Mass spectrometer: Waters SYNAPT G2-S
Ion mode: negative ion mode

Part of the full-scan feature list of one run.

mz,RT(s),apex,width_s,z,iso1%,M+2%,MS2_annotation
648.3906,553,7.1e2,34,-,-,-,
321.2209,556,9.7e3,12,-,-,-,
601.3646,556,5.3e3,32,1,40,-,
299.2592,556,4.9e3,17,-,-,-,
652.3853,556,2.9e3,29,-,-,-,
740.4096,556,2.5e3,13,-,-,-,
743.6092,556,2.2e3,69,-,-,-,
762.4212,556,2.1e3,20,-,-,-,
844.4984,556,1.8e3,41,-,-,-,
645.3068,556,1.1e3,20,-,-,-,
831.4946,556,9.6e2,61,-,-,-,
820.5863,556,8.2e2,73,-,-,-,
728.5612,556,7.5e2,90,-,-,-,
327.2339,561,1.2e6,13,-,-,-,
427.1594,561,1.3e5,17,1,31,-,
449.3289,561,5.4e3,13,-,-,-,
702.4015,561,2.7e3,29,-,-,-,
688.3857,561,1.2e3,20,-,-,-,
730.4318,561,1.1e3,17,-,-,-,
669.4511,561,1.0e3,61,1,43,-,
303.2337,565,1.1e6,17,-,-,-,
403.1594,565,2.1e5,13,-,-,-,
807.5036,565,1.0e4,177,-,-,-,
494.3274,565,4.9e3,17,1,24,-,
471.3339,565,3.5e3,29,-,-,-,
606.3803,565,2.8e3,25,-,-,-,
134.8945,565,2.5e3,17,-,-,-,
693.4529,565,2.3e3,17,-,-,-,
350.2016,565,1.9e3,17,-,-,-,
622.3738,565,1.9e3,29,-,-,-,
842.4829,565,1.8e3,32,-,-,-,
819.5144,565,1.8e3,36,-,-,-,
824.4770,565,1.7e3,24,1,56,-,
846.5136,565,1.3e3,41,1,49,-,
660.3921,565,1.0e3,22,-,-,-,
804.5122,565,9.2e2,44,1,75,-,
379.1592,570,6.9e5,12,-,-,-,
279.2337,570,6.4e5,12,-,-,-,
116.9285,570,5.7e4,15,-,-,-,
339.1853,570,9.3e3,15,-,-,-,
794.5720,570,7.5e3,58,1,46,23,
117.9286,570,6.4e3,15,-,-,-,
555.2752,570,5.7e3,17,1,34,-,
695.4674,570,5.0e3,61,1,45,14,
645.3915,570,5.0e3,24,1,22,-,
789.5136,570,5.0e3,20,-,-,-,
828.5184,570,4.1e3,44,1,40,45,
719.4677,570,4.1e3,81,1,47,-,
604.3639,570,3.5e3,12,-,-,-,
712.6479,570,3.4e3,20,-,-,-,
826.4917,570,3.0e3,24,1,51,-,
786.5104,570,2.9e3,33,1,54,-,
817.5054,570,2.8e3,57,1,56,-,
443.3017,570,2.5e3,20,-,-,-,
761.4795,570,2.4e3,44,-,-,-,
812.5827,570,2.1e3,29,1,49,-,
568.3064,570,2.0e3,20,1,44,-,
802.4965,570,1.9e3,33,-,-,-,
114.9338,570,1.8e3,15,-,-,-,
758.4781,570,1.8e3,17,1,32,-,
118.9267,570,1.7e3,15,-,-,-,
689.4169,570,1.6e3,37,-,-,-,
728.4175,570,1.4e3,15,-,-,-,
706.6376,570,1.3e3,12,-,-,-,
275.1692,570,1.3e3,20,-,-,-,
805.5975,570,1.2e3,49,-,-,-,
518.2912,570,1.2e3,45,-,-,-,
794.5068,570,1.1e3,74,-,-,-,
783.5185,570,1.1e3,33,-,-,-,
793.5038,570,1.1e3,66,-,-,-,
678.4314,570,1.1e3,32,-,-,-,
834.6148,570,1.0e3,107,-,-,-,
777.4714,570,1.0e3,25,-,-,-,
585.3661,570,9.9e2,15,-,-,-,
752.5596,570,9.6e2,37,-,-,-,
808.4767,570,9.2e2,32,1,52,-,
791.4904,570,8.8e2,74,-,-,-,
800.4726,570,8.5e2,37,-,-,-,
769.5047,570,8.2e2,54,-,-,-,
733.4444,570,8.0e2,37,-,-,-,
778.5016,570,7.9e2,58,-,-,-,
770.5724,573,7.6e3,37,1,47,22,
803.6302,573,6.3e3,62,1,48,13,
829.6461,573,5.2e3,66,1,45,-,
377.2734,573,2.5e3,29,1,35,-,
769.6244,573,1.7e3,69,1,54,-,
805.5855,573,1.6e3,53,-,-,-,
765.5106,573,1.5e3,65,-,-,-,
721.4806,573,1.5e3,87,-,-,-,
779.4893,573,1.4e3,32,-,-,-,
744.6129,573,1.2e3,66,-,-,-,
792.4920,573,8.9e2,41,-,-,-,
596.3954,577,1.3e4,15,-,-,-,LPC 20:0; C28H58NO7P [M+HCOO]-
277.1235,577,3.3e3,20,-,-,-,
744.5559,581,2.1e4,28,1,43,11,
431.1912,581,9.8e3,20,-,-,-,
360.2220,581,4.1e3,24,1,20,-,
485.3492,581,1.8e3,12,-,-,-,
845.5003,581,9.1e2,44,-,-,-,
718.5398,581,8.4e2,28,-,-,-,
355.1587,585,3.0e5,17,-,-,-,
255.2334,585,1.5e4,17,-,-,-,
427.1575,585,1.3e4,17,-,-,-,
281.2486,585,1.0e4,12,-,-,-,
100.9333,585,7.1e3,44,-,-,-,
566.2904,585,4.3e3,17,1,35,-,
482.2077,585,4.3e3,25,1,28,-,
429.1548,585,4.2e3,17,-,-,-,
134.8946,585,2.8e3,17,-,-,-,
778.5769,585,2.1e3,37,1,50,22,
491.3605,585,1.7e3,17,-,-,-,
321.1745,585,1.5e3,17,-,-,-,
197.0274,585,1.3e3,24,-,-,-,
128.9286,585,1.2e3,61,-,-,-,
101.9336,585,1.1e3,40,-,-,-,
848.5270,585,8.9e2,25,1,76,-,
187.0973,585,8.7e2,17,-,-,-,
407.2119,590,6.7e3,23,1,25,-,
327.2549,590,2.7e3,24,-,-,-,
670.5931,590,2.1e3,17,1,44,-,
359.1458,590,8.6e2,36,-,-,-,
680.6218,593,1.5e4,20,1,50,13,C42H82NO5-
518.9681,593,6.0e3,20,1,8,-,
311.2429,598,2.1e4,16,-,-,-,
183.0123,598,1.6e4,28,1,8,6,C8H7O3S-
843.6634,598,6.9e3,16,-,-,-,
323.1693,598,4.1e3,85,1,26,-,
562.9591,598,1.7e3,20,-,-,-,
119.0502,598,1.3e3,28,-,-,-,
846.6262,598,1.1e3,25,-,-,-,
845.6700,598,1.1e3,20,-,-,-,
311.8614,598,8.6e2,25,-,-,-,
311.1694,601,1.5e6,28,1,15,4,C17H27O3S-
817.6473,601,7.1e3,16,-,-,-,SM 39:1;O2; C44H89N2O6P [M+HCOO]-
379.1573,601,5.7e3,23,1,23,7,
367.2347,601,1.3e3,28,1,39,-,
311.7883,601,7.4e2,43,-,-,-,
311.8298,605,1.2e3,28,-,-,-,
311.7788,605,1.1e3,20,-,-,-,
311.7174,605,8.4e2,16,-,-,-,
311.8065,605,8.1e2,28,-,-,-,
279.1642,610,6.0e4,16,1,13,6,
383.1905,610,1.7e4,16,-,-,-,
311.7688,610,7.5e2,23,-,-,-,
311.4568,610,7.4e2,20,-,-,-,
365.2377,613,2.6e4,36,1,20,3,C18H37O5S-
797.6563,613,6.6e3,21,1,49,-,
383.2118,613,9.5e2,16,-,-,-,
309.1747,618,2.0e6,20,1,13,-,
437.2225,618,4.8e3,37,1,20,-,
377.1629,618,4.5e3,21,-,-,-,
293.1972,618,2.9e3,45,-,-,-,
309.7827,618,1.3e3,23,-,-,-,
309.7565,618,1.2e3,20,-,-,-,
309.8773,618,1.1e3,20,-,-,-,
309.7061,618,8.6e2,16,-,-,-,
309.7704,618,7.7e2,23,-,-,-,
309.5858,618,7.5e2,20,-,-,-,
831.6614,621,8.0e3,20,1,59,17,
771.6394,621,2.6e3,20,1,52,-,
822.5300,621,2.1e3,20,-,-,-,
598.9245,621,1.0e3,20,-,-,-,
677.4355,626,1.4e3,77,1,59,-,
455.1885,629,2.0e5,20,1,18,34,
419.2115,629,1.7e4,20,1,22,-,
489.2149,629,6.0e3,20,1,24,-,
848.5465,629,5.9e3,17,-,-,-,
432.2219,629,4.1e3,20,1,24,-,
459.1858,629,3.8e3,20,-,-,-,
489.1493,629,2.4e3,25,1,26,73,
434.2373,629,2.3e3,24,1,30,-,
505.1892,629,7.6e2,45,-,-,-,
421.6329,633,2.0e3,49,-,-,-,
349.2050,633,2.0e3,20,-,-,-,
421.5345,633,1.9e3,40,-,-,-,
664.5899,633,1.1e3,20,-,-,-,
422.7540,633,1.0e3,20,-,-,-,
422.1028,638,1.1e4,20,-,-,-,
421.7949,638,9.5e3,33,1,21,-,
307.1954,638,6.0e3,20,1,16,-,
337.1847,638,5.6e3,20,1,24,-,
339.2003,638,4.5e3,24,1,20,-,
421.6757,638,3.7e3,25,2,68,-,
410.2379,638,3.6e3,25,1,34,-,
422.3985,638,3.1e3,29,-,-,-,
843.4625,638,3.1e3,17,1,50,-,
422.6349,638,3.1e3,20,1,19,-,
421.8264,638,2.7e3,32,-,-,-,
422.7397,638,2.4e3,49,-,-,-,
197.0277,638,2.3e3,20,-,-,-,
421.1577,638,2.0e3,25,-,-,-,
422.9954,638,1.9e3,15,-,-,-,
423.0916,638,1.8e3,29,3,42,-,
422.8302,638,1.7e3,53,-,-,-,
521.1523,638,1.7e3,20,-,-,-,
421.6055,638,1.7e3,49,-,-,-,
422.8901,638,1.4e3,40,2,80,-,
423.0194,638,1.3e3,29,-,-,-,
422.7826,638,1.2e3,29,3,113,-,
421.1303,638,1.2e3,37,-,-,-,
